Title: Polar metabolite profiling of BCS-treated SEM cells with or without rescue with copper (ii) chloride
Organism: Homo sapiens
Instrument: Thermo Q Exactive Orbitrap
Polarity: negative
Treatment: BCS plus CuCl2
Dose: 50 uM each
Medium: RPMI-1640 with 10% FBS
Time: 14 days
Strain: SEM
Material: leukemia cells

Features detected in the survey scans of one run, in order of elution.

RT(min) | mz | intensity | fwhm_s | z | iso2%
11.09 | 409.044 | 9.7e4 | 13 | - | -
11.11 | 282.020 | 7.6e5 | 10 | - | -
11.11 | 735.983 | 6.8e5 | 12 | 1 | 16
11.11 | 425.038 | 4.8e5 | 21 | - | -
11.11 | 134.988 | 3.2e5 | 12 | - | -
11.11 | 135.073 | 1.9e5 | 7 | - | -
11.11 | 285.025 | 1.8e5 | 14 | - | -
11.11 | 272.041 | 1.7e5 | 15 | - | -
11.11 | 295.068 | 1.7e5 | 12 | - | -
11.11 | 757.969 | 1.5e5 | 23 | - | -
11.11 | 166.015 | 1.2e5 | 152 | - | -
11.11 | 439.053 | 1.2e5 | 9 | - | -
11.11 | 282.522 | 1.2e5 | 9 | - | -
11.11 | 127.076 | 1.1e5 | 126 | - | -
11.11 | 457.996 | 1.1e5 | 10 | - | -
11.11 | 159.066 | 9.8e4 | 437 | - | -
11.14 | 289.115 | 4.9e5 | 9 | 1 | -
11.14 | 546.502 | 3.0e5 | 7 | 2 | -
11.14 | 223.046 | 2.9e5 | 12 | - | -
11.14 | 543.937 | 1.9e5 | 13 | - | -
11.14 | 367.487 | 1.8e5 | 8 | 2 | -
11.14 | 587.031 | 1.6e5 | 13 | 1 | -
11.14 | 189.052 | 1.3e5 | 12 | - | -
11.14 | 173.082 | 1.1e5 | 88 | - | -
11.14 | 97.029 | 9.8e4 | 12 | - | -
11.16 | 545.968 | 7.7e5 | 13 | - | -
11.16 | 263.944 | 1.7e5 | 15 | - | -
11.16 | 264.976 | 1.2e5 | 8 | - | -
11.16 | 134.047 | 6.9e5 | 16 | - | -
11.16 | 78.959 | 4.4e5 | 10 | - | -
11.16 | 392.904 | 4.3e5 | 12 | 1 | 13
11.16 | 549.939 | 3.9e5 | 20 | 1 | -
11.16 | 528.459 | 3.0e5 | 10 | 1 | -
11.16 | 625.939 | 2.0e5 | 17 | 1 | -
11.16 | 90.971 | 1.6e5 | 16 | - | -
11.16 | 141.092 | 1.1e5 | 67 | - | -
11.16 | 272.481 | 1.0e5 | 4 | - | -
11.18 | 516.973 | 9.7e5 | 10 | 2 | -
11.18 | 587.980 | 2.6e5 | 12 | 1 | -
11.18 | 547.967 | 1.5e5 | 13 | - | -
11.18 | 561.910 | 1.5e5 | 15 | 1 | 36
11.19 | 264.474 | 9.3e5 | 10 | - | -
11.19 | 781.462 | 2.9e5 | 7 | 1 | -
11.19 | 158.925 | 2.2e5 | 13 | - | -
11.19 | 546.970 | 2.2e5 | 12 | - | -
11.19 | 235.170 | 1.8e5 | 84 | - | -
11.19 | 506.027 | 1.7e5 | 12 | - | -
11.19 | 573.964 | 1.2e5 | 13 | - | -
11.19 | 252.491 | 9.8e4 | 11 | - | -
11.21 | 517.973 | 2.8e5 | 9 | - | -
11.21 | 402.995 | 5.1e5 | 12 | 1 | -
11.21 | 558.913 | 3.1e5 | 17 | - | -
11.21 | 251.041 | 2.8e5 | 23 | - | -
11.21 | 239.004 | 2.6e5 | 29 | - | -
11.21 | 278.952 | 2.1e5 | 12 | - | -
11.21 | 135.971 | 1.6e5 | 56 | - | -
11.21 | 744.087 | 1.4e5 | 9 | - | -
11.21 | 158.127 | 1.4e5 | 533 | - | -
11.21 | 144.111 | 1.2e5 | 186 | - | -
11.21 | 538.949 | 9.6e4 | 15 | 1 | -
11.21 | 135.045 | 9.6e4 | 50 | - | -
11.21 | 583.966 | 9.4e4 | 18 | - | -
11.23 | 279.015 | 1.1e6 | 11 | 1 | -
11.23 | 395.027 | 3.9e5 | 13 | 1 | -
11.24 | 241.012 | 1.1e6 | 9 | - | -
11.24 | 309.047 | 2.9e5 | 35 | - | -
11.24 | 287.041 | 2.0e5 | 20 | - | -
11.24 | 200.986 | 1.9e5 | 45 | - | -
11.24 | 163.040 | 1.6e5 | 14 | - | -
11.24 | 295.046 | 1.6e5 | 12 | - | -
11.24 | 135.072 | 1.4e5 | 11 | - | -
11.24 | 106.023 | 1.3e5 | 12 | - | -
11.24 | 565.959 | 1.2e5 | 12 | - | -
11.26 | 179.020 | 1.3e6 | 14 | 1 | -
11.26 | 387.970 | 1.6e5 | 11 | - | -
11.26 | 141.019 | 1.1e5 | 30 | - | -
11.29 | 261.966 | 1.0e6 | 15 | - | -
11.29 | 388.966 | 4.1e5 | 31 | 1 | -
11.29 | 249.025 | 3.9e5 | 15 | - | -
11.29 | 319.044 | 2.9e5 | 13 | - | -
11.29 | 509.059 | 2.4e5 | 10 | 1 | -
11.29 | 241.035 | 1.5e5 | 12 | - | -
11.29 | 255.015 | 1.2e5 | 19 | - | -
11.29 | 536.068 | 1.1e5 | 11 | - | -
11.29 | 341.052 | 9.8e4 | 32 | - | -
11.31 | 293.052 | 1.1e6 | 13 | 1 | -
11.31 | 267.036 | 4.8e5 | 11 | - | -
11.31 | 259.023 | 1.4e5 | 12 | - | -
11.33 | 249.062 | 4.1e5 | 11 | 1 | -
11.33 | 367.031 | 2.2e5 | 15 | 1 | -
11.33 | 346.056 | 9.6e4 | 24 | - | -
11.34 | 247.046 | 1.3e6 | 10 | 1 | -
11.34 | 281.052 | 2.6e5 | 14 | - | -
11.34 | 333.047 | 2.6e5 | 32 | - | -
11.34 | 321.047 | 2.5e5 | 29 | - | -
11.34 | 351.057 | 1.5e5 | 14 | - | -
11.34 | 159.030 | 1.0e5 | 36 | - | -
11.34 | 271.046 | 9.7e4 | 11 | - | -
11.34 | 189.041 | 9.7e4 | 24 | - | -
11.36 | 263.041 | 3.9e5 | 18 | 1 | -
11.36 | 466.943 | 1.1e5 | 14 | - | -
11.36 | 323.062 | 1.6e5 | 23 | - | -
11.36 | 391.089 | 1.5e5 | 18 | - | -
11.36 | 316.981 | 1.2e5 | 14 | - | -
11.36 | 363.057 | 1.1e5 | 35 | - | -
11.39 | 362.993 | 1.9e5 | 157 | - | -
11.39 | 329.052 | 1.2e5 | 38 | - | -
11.41 | 341.073 | 9.8e5 | 10 | - | -
11.41 | 257.030 | 4.8e5 | 17 | 1 | -
11.41 | 275.041 | 1.0e6 | 31 | 1 | -
11.41 | 185.046 | 1.7e5 | 17 | - | -
11.41 | 237.004 | 1.5e5 | 11 | - | -
11.41 | 377.073 | 1.4e5 | 34 | - | -
11.41 | 219.051 | 1.3e5 | 14 | - | -
11.41 | 145.124 | 1.2e5 | 87 | - | -
11.41 | 453.090 | 9.5e4 | 17 | - | -
11.43 | 315.036 | 2.3e5 | 18 | 1 | -
11.44 | 221.030 | 7.4e5 | 11 | - | -
11.44 | 342.076 | 1.3e5 | 11 | - | -
11.46 | 275.088 | 1.1e5 | 9 | - | -
11.47 | 201.004 | 1.8e6 | 12 | 1 | -
11.47 | 335.007 | 9.8e5 | 9 | 1 | -
11.47 | 246.990 | 5.5e5 | 6 | - | -
11.47 | 334.010 | 2.8e5 | 8 | - | -
11.47 | 72.993 | 2.7e5 | 14 | - | -
11.47 | 125.024 | 1.7e5 | 27 | - | -
11.47 | 222.972 | 1.7e5 | 16 | - | -
11.47 | 188.982 | 1.7e5 | 73 | - | -
11.47 | 337.022 | 1.6e5 | 9 | - | -
11.47 | 263.022 | 1.4e5 | 8 | - | -
11.47 | 396.970 | 1.4e5 | 6 | - | -
11.47 | 280.983 | 1.4e5 | 83 | - | -
11.47 | 319.012 | 1.3e5 | 6 | - | -
11.47 | 378.928 | 1.3e5 | 13 | - | -
11.47 | 245.994 | 1.2e5 | 6 | - | -
11.47 | 311.041 | 1.2e5 | 18 | - | -
11.47 | 291.017 | 1.1e5 | 10 | - | -
11.47 | 271.010 | 1.1e5 | 20 | - | -
11.47 | 307.011 | 1.0e5 | 8 | - | -
11.49 | 293.032 | 1.8e5 | 10 | - | -
11.49 | 365.017 | 1.6e5 | 9 | 1 | -
11.49 | 277.001 | 2.2e5 | 7 | - | -
11.49 | 299.954 | 1.3e5 | 14 | - | -
11.49 | 325.066 | 9.5e4 | 8 | - | -
11.52 | 303.084 | 1.6e6 | 9 | 1 | -
11.52 | 285.073 | 5.5e5 | 9 | 1 | -
11.52 | 184.986 | 5.1e5 | 15 | - | -
11.52 | 300.950 | 5.0e5 | 15 | 1 | -
11.52 | 183.030 | 1.4e5 | 18 | - | -
11.52 | 177.986 | 1.2e5 | 14 | - | -
11.52 | 140.981 | 1.2e5 | 12 | - | -
11.52 | 227.020 | 1.2e5 | 30 | - | -
11.52 | 111.045 | 1.1e5 | 32 | - | -
11.54 | 178.983 | 3.8e5 | 15 | - | -
11.54 | 173.009 | 3.8e5 | 26 | - | -
11.54 | 402.012 | 1.7e5 | 15 | - | -
11.54 | 139.040 | 1.4e5 | 26 | - | -
11.56 | 291.036 | 1.0e6 | 12 | 1 | -
11.56 | 299.041 | 1.3e5 | 32 | - | -
11.59 | 438.014 | 2.5e5 | 14 | - | -
11.59 | 201.041 | 2.1e5 | 20 | - | -
11.59 | 343.031 | 2.0e5 | 12 | 1 | -
11.59 | 365.073 | 9.6e4 | 29 | - | -
11.61 | 303.036 | 2.4e5 | 18 | - | -
11.61 | 265.057 | 1.0e5 | 9 | - | -
11.62 | 458.903 | 6.7e5 | 9 | 1 | 47
11.62 | 273.025 | 6.0e5 | 12 | 1 | -
11.62 | 335.043 | 5.0e5 | 15 | 1 | -
11.62 | 295.885 | 3.1e5 | 24 | 1 | 63
11.62 | 407.084 | 2.4e5 | 14 | 1 | -
11.62 | 317.052 | 2.3e5 | 16 | 1 | -
11.62 | 335.062 | 2.2e5 | 30 | - | -
11.62 | 113.024 | 1.5e5 | 32 | - | -
11.62 | 232.925 | 1.2e5 | 15 | - | -
11.62 | 334.047 | 1.1e5 | 15 | - | -
11.62 | 187.025 | 1.1e5 | 27 | - | -
11.62 | 211.025 | 9.5e4 | 26 | - | -
11.64 | 172.958 | 9.2e5 | 24 | - | -
11.64 | 168.981 | 2.5e5 | 9 | - | -
11.64 | 194.906 | 1.5e5 | 11 | - | -
11.64 | 347.062 | 1.4e5 | 38 | - | -
11.64 | 235.046 | 1.0e5 | 21 | - | -
11.64 | 213.004 | 9.5e4 | 17 | - | -
11.67 | 154.015 | 1.4e5 | 15 | - | -
11.67 | 396.970 | 1.2e5 | 11 | - | -
11.67 | 116.929 | 1.1e5 | 15 | - | -
11.67 | 259.023 | 1.0e5 | 12 | - | -
11.69 | 221.009 | 4.0e5 | 9 | - | -
11.69 | 279.036 | 8.8e5 | 11 | 1 | -
11.69 | 305.052 | 7.4e5 | 15 | 1 | -
11.69 | 313.004 | 5.6e5 | 12 | 1 | -
11.69 | 205.035 | 2.1e5 | 12 | - | -
11.69 | 177.020 | 2.1e5 | 11 | - | -
11.69 | 258.921 | 2.0e5 | 27 | - | -
11.69 | 403.052 | 1.9e5 | 12 | - | -
11.69 | 312.008 | 1.5e5 | 9 | - | -
11.69 | 357.047 | 1.4e5 | 20 | - | -
11.69 | 231.015 | 1.0e5 | 15 | - | -
11.69 | 166.044 | 1.0e5 | 55 | - | -
11.72 | 219.015 | 4.5e5 | 11 | - | -
